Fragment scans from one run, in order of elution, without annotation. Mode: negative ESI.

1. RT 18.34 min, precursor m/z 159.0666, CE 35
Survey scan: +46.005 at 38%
- Major (> 20 %): 74.993 / 78.918 / 106.040 / 159.067 / 132.056 / 65.013 / 118.040 / 76.990 / 119.048 / 93.053
- Minor (≤ 20 %): 91.029 / 132.983 / 90.970 / 89.013

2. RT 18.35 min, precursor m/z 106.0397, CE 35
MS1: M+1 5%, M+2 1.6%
- Major (> 20 %): 106.040
- Minor (≤ 20 %): 65.013 / 64.018 / 79.029

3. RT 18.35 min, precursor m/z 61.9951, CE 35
- Major (> 20 %): 61.987 / 61.995
- Minor (≤ 20 %): 60.992

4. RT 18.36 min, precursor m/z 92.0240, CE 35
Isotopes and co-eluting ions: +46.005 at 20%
- Major (> 20 %): 65.013 / 92.024
- Minor (≤ 20 %): 50.002 / 75.989 / 51.006 / 64.018 / 88.984 / 86.881

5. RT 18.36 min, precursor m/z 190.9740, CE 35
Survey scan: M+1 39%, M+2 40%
- Major (> 20 %): 190.974
- Minor (≤ 20 %): 164.939 / 150.958 / 90.970 / 132.983 / 74.993 / 76.990 / 134.981 / 172.963

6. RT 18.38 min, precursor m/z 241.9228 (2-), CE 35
- Major (> 20 %): 228.933 / 241.923 / 74.993 / 215.944 / 229.433
- Minor (≤ 20 %): 202.953 / 195.919 / 76.990 / 75.993 / 250.939 / 228.905 / 228.944 / 263.916 / 216.444

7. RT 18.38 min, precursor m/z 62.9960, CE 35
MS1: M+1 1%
- Major (> 20 %): 62.996

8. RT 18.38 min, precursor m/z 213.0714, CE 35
- Major (> 20 %): 64.969 / 149.115 / 63.961 / 147.100 / 142.004
- Minor (≤ 20 %): 141.000 / 93.053 / 92.049 / 136.043 / 157.015 / 137.046 / 148.112 / 65.968 / 156.011

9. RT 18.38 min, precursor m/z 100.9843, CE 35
- Major (> 20 %): 74.993 / 58.029 / 56.995 / 60.992 / 57.033

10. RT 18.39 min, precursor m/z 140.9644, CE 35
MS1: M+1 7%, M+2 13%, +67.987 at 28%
- Major (> 20 %): 74.993
- Minor (≤ 20 %): 63.961 / 140.964 / 75.993 / 93.033

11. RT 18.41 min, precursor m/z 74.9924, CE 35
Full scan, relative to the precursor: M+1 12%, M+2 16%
- Major (> 20 %): 74.993

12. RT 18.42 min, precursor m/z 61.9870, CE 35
- Major (> 20 %): 61.987 / 61.995
- Minor (≤ 20 %): 60.992

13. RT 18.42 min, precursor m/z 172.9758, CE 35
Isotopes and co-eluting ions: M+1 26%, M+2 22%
- Major (> 20 %): 132.983 / 172.976 / 74.993
- Minor (≤ 20 %): 154.959 / 90.970 / 146.035 / 132.055 / 154.947 / 65.013 / 119.024 / 133.984 / 91.029 / 146.071 / 106.040

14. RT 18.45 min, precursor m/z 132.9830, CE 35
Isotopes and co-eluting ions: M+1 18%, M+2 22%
- Major (> 20 %): 132.983
- Minor (≤ 20 %): 74.993 / 93.000 / 91.029 / 106.040 / 65.013 / 64.018 / 92.032 / 82.040 / 92.024

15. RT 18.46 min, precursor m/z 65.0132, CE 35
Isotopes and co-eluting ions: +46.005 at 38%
- Major (> 20 %): 65.013
- Minor (≤ 20 %): 64.005 / 64.969

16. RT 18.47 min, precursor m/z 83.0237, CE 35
- Major (> 20 %): 83.024
- Minor (≤ 20 %): 65.013

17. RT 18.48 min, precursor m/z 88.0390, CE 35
- Major (> 20 %): 88.039
- Minor (≤ 20 %): 69.334 / 61.880 / 50.154 / 82.351 / 76.766 / 66.440 / 67.905 / 66.337 / 55.485 / 67.385 / 75.645 / 67.069 / 72.386

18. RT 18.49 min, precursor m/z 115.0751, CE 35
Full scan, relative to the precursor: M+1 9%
- Major (> 20 %): 115.075 / 74.993
- Minor (≤ 20 %): 73.039 / 71.049 / 71.012 / 89.013 / 97.930 / 95.946 / 51.010

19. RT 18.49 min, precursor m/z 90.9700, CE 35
- Major (> 20 %): 90.970
- Minor (≤ 20 %): 74.989 / 50.002 / 59.966 / 77.878

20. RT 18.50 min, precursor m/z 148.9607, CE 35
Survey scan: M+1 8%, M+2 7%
- Major (> 20 %): 148.961 / 74.993
- Minor (≤ 20 %): 75.993 / 90.970 / 106.040

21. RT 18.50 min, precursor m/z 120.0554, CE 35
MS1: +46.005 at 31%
- Major (> 20 %): 120.056
- Minor (≤ 20 %): 94.992 / 65.013 / 79.029 / 61.987 / 93.008 / 113.952 / 62.906 / 94.044

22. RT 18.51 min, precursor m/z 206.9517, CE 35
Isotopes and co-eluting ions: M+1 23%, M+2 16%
- Major (> 20 %): 206.952
- Minor (≤ 20 %): 132.983 / 74.993

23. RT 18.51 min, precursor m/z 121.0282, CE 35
- Major (> 20 %): 94.992 / 121.028 / 93.033
- Minor (≤ 20 %): 65.997 / 94.029 / 95.868 / 65.013 / 54.051 / 76.953 / 61.003 / 75.886 / 62.950 / 58.989

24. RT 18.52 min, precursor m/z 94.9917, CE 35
- Major (> 20 %): 76.969 / 94.992
- Minor (≤ 20 %): 68.013

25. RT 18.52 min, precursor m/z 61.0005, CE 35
- Major (> 20 %): 60.992

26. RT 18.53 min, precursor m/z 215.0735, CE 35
- Major (> 20 %): 215.074 / 148.961 / 66.965
- Minor (≤ 20 %): 149.115 / 65.957 / 174.940 / 147.100 / 144.000 / 144.008 / 192.951 / 93.053 / 142.996 / 188.954 / 74.993

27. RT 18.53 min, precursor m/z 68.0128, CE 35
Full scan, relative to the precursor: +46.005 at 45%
- Major (> 20 %): 68.013 / 50.002
- Minor (≤ 20 %): 65.997

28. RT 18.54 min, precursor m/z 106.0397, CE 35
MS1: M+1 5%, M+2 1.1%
- Major (> 20 %): 106.040
- Minor (≤ 20 %): 65.013 / 64.018

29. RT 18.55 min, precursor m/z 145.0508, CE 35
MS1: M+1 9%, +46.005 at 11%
- Major (> 20 %): 118.040 / 145.051
- Minor (≤ 20 %): 77.013 / 65.013 / 64.018 / 100.925 / 116.973 / 61.016 / 137.855 / 68.986 / 53.066

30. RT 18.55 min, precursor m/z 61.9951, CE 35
- Major (> 20 %): 61.987 / 61.995
- Minor (≤ 20 %): 60.992

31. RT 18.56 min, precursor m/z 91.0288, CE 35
- Major (> 20 %): 91.029 / 74.990 / 50.002
- Minor (≤ 20 %): 64.018 / 59.966 / 67.080

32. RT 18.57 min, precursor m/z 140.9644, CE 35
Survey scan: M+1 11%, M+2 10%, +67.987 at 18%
- Major (> 20 %): 74.993
- Minor (≤ 20 %): 63.961 / 99.055 / 140.964 / 93.033 / 114.008 / 75.993

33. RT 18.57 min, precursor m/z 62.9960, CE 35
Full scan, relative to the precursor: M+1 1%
- Major (> 20 %): 62.996
- Minor (≤ 20 %): 60.992

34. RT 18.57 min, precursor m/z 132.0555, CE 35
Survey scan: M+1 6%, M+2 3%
- Major (> 20 %): 91.029 / 132.056 / 67.029 / 105.045 / 74.993 / 81.045
- Minor (≤ 20 %): 65.013 / 64.018 / 90.034 / 58.029 / 77.013 / 93.000 / 50.002 / 112.000

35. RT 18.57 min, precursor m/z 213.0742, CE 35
- Major (> 20 %): 213.078 / 64.969
- Minor (≤ 20 %): 149.116 / 63.961 / 147.100 / 142.004 / 141.001 / 93.053 / 92.049 / 136.043 / 157.015 / 137.046 / 148.112 / 65.968

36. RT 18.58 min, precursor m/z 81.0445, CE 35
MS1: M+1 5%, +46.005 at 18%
- Major (> 20 %): 81.045
- Minor (≤ 20 %): 65.013 / 64.018 / 78.958 / 74.998

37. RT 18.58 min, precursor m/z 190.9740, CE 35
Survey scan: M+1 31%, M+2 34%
- Major (> 20 %): 190.974
- Minor (≤ 20 %): 164.938 / 90.970 / 150.958 / 132.983 / 74.992 / 134.981

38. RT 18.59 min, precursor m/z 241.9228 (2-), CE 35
- Major (> 20 %): 241.923 / 228.933 / 74.992 / 216.861 / 215.943 / 229.433
- Minor (≤ 20 %): 330.914 / 202.954 / 216.444 / 251.439 / 302.020 / 175.974 / 250.940 / 71.275

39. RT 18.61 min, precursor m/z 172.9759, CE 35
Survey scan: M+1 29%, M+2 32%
- Major (> 20 %): 132.983 / 172.976 / 74.993
- Minor (≤ 20 %): 154.959 / 90.970 / 154.947 / 132.056 / 146.035 / 91.029 / 65.013 / 133.984 / 119.024 / 67.029 / 146.071

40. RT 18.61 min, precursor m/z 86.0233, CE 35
- Major (> 20 %): 86.023
- Minor (≤ 20 %): 54.946 / 57.965 / 58.076

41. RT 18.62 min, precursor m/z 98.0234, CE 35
- Major (> 20 %): 98.023
- Minor (≤ 20 %): 80.024 / 70.029 / 66.009

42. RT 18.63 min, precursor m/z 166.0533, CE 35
- Major (> 20 %): 166.054 / 79.956
- Minor (≤ 20 %): 124.051 / 97.039 / 82.040 / 74.993 / 139.050 / 80.964 / 90.008 / 125.034 / 81.044 / 123.067 / 109.040 / 150.008

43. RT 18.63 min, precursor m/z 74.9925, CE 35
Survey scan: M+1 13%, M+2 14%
- Major (> 20 %): 74.993

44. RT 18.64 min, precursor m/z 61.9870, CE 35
- Major (> 20 %): 61.987 / 61.995
- Minor (≤ 20 %): 60.992

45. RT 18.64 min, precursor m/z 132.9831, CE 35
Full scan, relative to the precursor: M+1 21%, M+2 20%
- Major (> 20 %): 132.983
- Minor (≤ 20 %): 74.993 / 93.000 / 106.040 / 65.013 / 91.029

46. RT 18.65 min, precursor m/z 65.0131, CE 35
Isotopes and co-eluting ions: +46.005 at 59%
- Major (> 20 %): 65.013
- Minor (≤ 20 %): 64.005

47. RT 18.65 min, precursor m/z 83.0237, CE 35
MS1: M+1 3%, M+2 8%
- Major (> 20 %): 83.024
- Minor (≤ 20 %): 65.013 / 68.000 / 65.997

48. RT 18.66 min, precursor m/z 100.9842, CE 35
- Major (> 20 %): 58.029 / 56.995 / 74.992 / 60.992 / 57.033
- Minor (≤ 20 %): 92.974

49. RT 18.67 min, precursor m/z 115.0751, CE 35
- Major (> 20 %): 115.075 / 74.993
- Minor (≤ 20 %): 73.039 / 71.049 / 71.013 / 59.013 / 108.995

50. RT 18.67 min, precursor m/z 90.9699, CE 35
- Major (> 20 %): 90.970
- Minor (≤ 20 %): 74.990 / 50.002 / 64.018 / 59.966

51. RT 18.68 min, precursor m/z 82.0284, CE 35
- Major (> 20 %): 82.029
- Minor (≤ 20 %): 65.997 / 64.018 / 66.008 / 58.958

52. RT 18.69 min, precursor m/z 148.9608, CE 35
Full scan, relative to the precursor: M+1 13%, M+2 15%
- Major (> 20 %): 148.961 / 74.993
- Minor (≤ 20 %): 106.040 / 75.993 / 90.970

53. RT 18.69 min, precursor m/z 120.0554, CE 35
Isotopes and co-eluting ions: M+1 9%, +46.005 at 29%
- Major (> 20 %): 120.055
- Minor (≤ 20 %): 94.992 / 65.013 / 79.029 / 93.008 / 105.032 / 61.987 / 65.997 / 78.996 / 79.088 / 92.024 / 55.950 / 94.029 / 66.016

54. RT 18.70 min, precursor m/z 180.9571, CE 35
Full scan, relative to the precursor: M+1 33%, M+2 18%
- Major (> 20 %): 74.993 / 140.965
- Minor (≤ 20 %): 158.975 / 180.957 / 75.993 / 69.099 / 154.122 / 65.990 / 79.918 / 78.988 / 142.844

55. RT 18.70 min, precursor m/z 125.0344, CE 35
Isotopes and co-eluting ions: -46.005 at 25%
- Major (> 20 %): 125.034 / 67.029 / 65.997 / 82.040 / 89.081 / 82.928

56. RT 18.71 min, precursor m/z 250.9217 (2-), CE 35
- Major (> 20 %): 276.943 / 224.942 / 237.932 / 215.937 / 268.965 / 237.920 / 74.992 / 225.443 / 237.904 / 202.947 / 250.923 / 224.914 / 237.422 / 228.927

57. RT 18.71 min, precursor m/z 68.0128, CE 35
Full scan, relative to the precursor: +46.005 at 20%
- Major (> 20 %): 68.013 / 50.002
- Minor (≤ 20 %): 65.997

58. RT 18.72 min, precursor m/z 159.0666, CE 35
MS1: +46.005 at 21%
- Major (> 20 %): 74.993 / 78.918 / 106.040 / 159.067 / 132.056 / 65.013 / 93.053
- Minor (≤ 20 %): 76.990 / 118.040 / 119.048 / 140.965 / 90.970 / 135.982 / 132.983

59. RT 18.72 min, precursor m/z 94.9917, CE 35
- Major (> 20 %): 76.969 / 94.992
- Minor (≤ 20 %): 68.013

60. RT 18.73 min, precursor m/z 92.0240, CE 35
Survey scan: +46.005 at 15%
- Major (> 20 %): 65.013 / 92.024
- Minor (≤ 20 %): 50.002 / 75.989 / 51.006 / 54.078 / 82.884

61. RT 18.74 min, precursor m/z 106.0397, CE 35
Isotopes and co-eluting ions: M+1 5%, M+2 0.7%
- Major (> 20 %): 106.040
- Minor (≤ 20 %): 65.013 / 64.018 / 79.029 / 84.017

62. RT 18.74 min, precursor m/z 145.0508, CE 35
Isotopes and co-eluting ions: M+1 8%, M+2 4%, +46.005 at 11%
- Major (> 20 %): 118.040 / 145.051
- Minor (≤ 20 %): 124.073 / 132.972 / 77.013 / 141.060 / 104.994

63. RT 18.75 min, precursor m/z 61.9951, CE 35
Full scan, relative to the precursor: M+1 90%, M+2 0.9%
- Major (> 20 %): 61.987 / 61.995
- Minor (≤ 20 %): 60.992

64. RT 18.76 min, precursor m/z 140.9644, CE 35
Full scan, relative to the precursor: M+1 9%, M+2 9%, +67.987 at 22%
- Major (> 20 %): 74.993
- Minor (≤ 20 %): 63.961 / 99.055 / 75.993 / 140.965 / 114.009

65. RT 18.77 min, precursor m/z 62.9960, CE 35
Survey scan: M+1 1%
- Major (> 20 %): 62.996
- Minor (≤ 20 %): 60.992

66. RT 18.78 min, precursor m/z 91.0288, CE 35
- Major (> 20 %): 91.029 / 74.990 / 50.002
- Minor (≤ 20 %): 59.966 / 73.013 / 73.064 / 69.894 / 72.976

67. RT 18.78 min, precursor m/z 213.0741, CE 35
- Major (> 20 %): 213.078 / 64.969
- Minor (≤ 20 %): 149.115 / 63.961 / 147.100 / 142.004 / 93.053 / 141.000 / 92.049 / 136.043 / 157.015 / 65.968 / 137.046 / 148.112

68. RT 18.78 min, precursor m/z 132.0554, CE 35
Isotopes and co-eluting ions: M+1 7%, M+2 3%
- Major (> 20 %): 91.029 / 132.056 / 67.029 / 105.045 / 74.992 / 81.045
- Minor (≤ 20 %): 65.013 / 64.018 / 58.029 / 93.000 / 90.017 / 50.002 / 77.013 / 79.091

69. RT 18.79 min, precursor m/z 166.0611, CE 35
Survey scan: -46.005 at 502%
- Major (> 20 %): 79.956
- Minor (≤ 20 %): 124.051 / 97.040 / 80.964 / 139.050 / 82.040 / 74.992 / 81.045 / 123.055 / 122.032 / 125.035 / 109.040 / 82.883 / 54.909

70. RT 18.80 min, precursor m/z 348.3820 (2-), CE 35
- Major (> 20 %): 217.344 / 322.934 / 300.396 / 322.403 / 274.428 / 278.413 / 348.383 / 299.896 / 273.929 / 335.388 / 274.927 / 321.902 / 313.896 / 422.060

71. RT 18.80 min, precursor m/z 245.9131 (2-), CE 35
- Major (> 20 %): 232.924 / 74.993 / 219.934 / 233.424 / 241.940 / 219.892 / 245.914 / 254.929 / 241.442
- Minor (≤ 20 %): 220.434 / 228.451 / 199.938 / 228.950 / 338.896

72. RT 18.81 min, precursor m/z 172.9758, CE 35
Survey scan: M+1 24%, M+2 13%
- Major (> 20 %): 132.983 / 172.976 / 74.993
- Minor (≤ 20 %): 154.959 / 90.970 / 154.947 / 132.056 / 65.013 / 146.035 / 133.984 / 91.029 / 105.045 / 146.071 / 67.029

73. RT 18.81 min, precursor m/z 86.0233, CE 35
- Major (> 20 %): 86.023
- Minor (≤ 20 %): 71.851 / 79.160 / 80.687 / 66.464 / 72.443 / 51.338 / 72.420 / 60.602 / 71.882 / 52.020 / 56.465

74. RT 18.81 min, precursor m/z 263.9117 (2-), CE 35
- Major (> 20 %): 237.932 / 224.942 / 250.923 / 259.927 / 250.908 / 215.937 / 238.433 / 259.428 / 225.443 / 250.412 / 237.920 / 251.422 / 260.427 / 246.937

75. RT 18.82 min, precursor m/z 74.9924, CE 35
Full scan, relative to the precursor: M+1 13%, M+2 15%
- Major (> 20 %): 74.993

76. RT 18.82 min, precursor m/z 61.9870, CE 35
- Major (> 20 %): 61.987 / 61.995
- Minor (≤ 20 %): 60.992

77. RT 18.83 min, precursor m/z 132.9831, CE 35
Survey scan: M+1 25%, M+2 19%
- Major (> 20 %): 132.983
- Minor (≤ 20 %): 74.993 / 93.000 / 65.013 / 91.029 / 106.040 / 92.024 / 92.032 / 82.040 / 67.029

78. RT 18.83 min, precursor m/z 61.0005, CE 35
- Major (> 20 %): 60.992

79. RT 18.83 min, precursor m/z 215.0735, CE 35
- Major (> 20 %): 215.073 / 148.961 / 66.965
- Minor (≤ 20 %): 149.115 / 65.957 / 147.100 / 174.940 / 144.000 / 144.008 / 93.053 / 192.951 / 142.996 / 138.039 / 74.992

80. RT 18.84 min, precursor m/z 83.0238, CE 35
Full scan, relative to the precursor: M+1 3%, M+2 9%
- Major (> 20 %): 83.024
- Minor (≤ 20 %): 65.013 / 68.000 / 65.997

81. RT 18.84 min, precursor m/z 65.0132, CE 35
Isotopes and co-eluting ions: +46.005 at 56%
- Major (> 20 %): 65.013
- Minor (≤ 20 %): 64.005

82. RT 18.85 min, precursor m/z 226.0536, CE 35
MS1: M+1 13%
- Major (> 20 %): 156.012 / 57.033 / 226.054 / 141.001
- Minor (≤ 20 %): 92.049 / 74.993 / 63.961 / 93.033 / 115.961 / 212.944 / 65.013 / 199.062 / 125.030 / 67.983

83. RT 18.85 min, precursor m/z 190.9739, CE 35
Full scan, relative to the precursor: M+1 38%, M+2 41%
- Major (> 20 %): 190.974
- Minor (≤ 20 %): 164.938 / 90.970 / 150.958 / 132.983 / 74.993

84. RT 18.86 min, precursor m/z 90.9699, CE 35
- Major (> 20 %): 90.970
- Minor (≤ 20 %): 74.989 / 50.002 / 59.966 / 64.018

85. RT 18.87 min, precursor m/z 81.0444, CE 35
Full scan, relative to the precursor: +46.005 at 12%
- Major (> 20 %): 81.045
- Minor (≤ 20 %): 65.013 / 64.018 / 54.963

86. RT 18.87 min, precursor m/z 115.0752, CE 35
- Major (> 20 %): 115.075 / 74.993
- Minor (≤ 20 %): 71.049 / 73.040 / 59.013 / 58.029 / 71.013

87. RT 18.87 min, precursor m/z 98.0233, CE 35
- Major (> 20 %): 98.023
- Minor (≤ 20 %): 70.028 / 91.989 / 55.935 / 62.898

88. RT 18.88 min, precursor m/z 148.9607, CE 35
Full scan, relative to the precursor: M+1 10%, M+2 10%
- Major (> 20 %): 148.961 / 74.993
- Minor (≤ 20 %): 106.040 / 75.993 / 65.997 / 90.970 / 122.035

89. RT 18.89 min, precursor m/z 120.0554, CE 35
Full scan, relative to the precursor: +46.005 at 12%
- Major (> 20 %): 120.055
- Minor (≤ 20 %): 94.992 / 65.013 / 79.029 / 61.987 / 65.997 / 105.032 / 93.008 / 92.024

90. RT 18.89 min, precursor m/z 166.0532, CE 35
- Major (> 20 %): 166.053 / 79.956
- Minor (≤ 20 %): 124.051 / 80.964 / 74.993 / 97.039 / 81.044 / 82.040 / 139.050 / 109.040 / 90.009 / 79.056 / 127.042 / 119.871

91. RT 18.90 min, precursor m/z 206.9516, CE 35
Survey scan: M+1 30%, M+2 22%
- Major (> 20 %): 206.952
- Minor (≤ 20 %): 132.983 / 74.992 / 188.941

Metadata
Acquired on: Q Exactive
Run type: blank
Method: HILIC negative mode DDA
Study: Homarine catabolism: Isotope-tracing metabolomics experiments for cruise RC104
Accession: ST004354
